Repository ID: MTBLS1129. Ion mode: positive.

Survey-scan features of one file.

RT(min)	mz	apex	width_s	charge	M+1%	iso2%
6.39	570.342	1.0e4	4	1	27	-
6.39	167.013	7.9e3	5	-	-	-
6.39	124.088	2.7e4	7	-	-	-
6.39	97.992	2.6e4	6	-	-	-
6.39	84.960	2.0e4	5	-	-	-
6.39	317.209	1.6e4	3	1	20	-
6.39	473.266	8.7e3	3	1	21	-
6.39	184.003	6.9e3	2	-	-	-
6.39	61.008	6.3e3	7	-	-	-
6.39	128.019	5.6e3	6	-	-	-
6.40	303.232	8.9e3	3	1	21	-
6.40	337.273	8.6e3	5	1	22	-
6.40	547.233	5.2e3	5	-	-	-
6.42	626.370	1.9e4	4	1	28	-
6.42	725.553	6.8e3	3	1	40	-
6.42	572.368	6.7e3	3	1	29	-
6.43	470.384	8.0e3	3	-	-	-
6.43	586.238	6.9e3	3	-	-	-
6.43	629.314	1.5e4	2	1	26	-
6.43	284.330	1.3e4	3	-	-	-
6.43	268.633	1.1e4	3	-	-	-
6.43	581.251	9.6e3	3	-	-	-
6.43	527.245	5.9e3	3	2	42	-
6.44	518.761	2.0e4	3	-	-	-
6.44	536.228	1.7e4	3	1	34	40
6.44	510.268	1.5e4	2	2	58	-
6.44	252.643	8.6e3	3	-	-	-
6.44	475.435	7.6e3	2	-	-	-
6.44	459.246	4.6e4	3	-	-	-
6.44	546.346	4.3e4	6	1	13	-
6.44	251.645	4.2e4	3	2	36	-
6.44	457.204	3.7e4	2	1	19	-
6.44	498.232	2.8e4	4	-	-	-
6.44	491.296	2.7e4	2	2	53	-
6.44	757.907	1.8e4	2	2	75	-
6.44	502.519	1.8e4	3	-	-	-
6.44	462.518	1.6e4	2	-	-	-
6.44	936.503	7.3e3	3	1	33	-
6.44	954.510	6.2e3	3	-	-	-
6.44	261.630	5.9e3	3	-	-	-
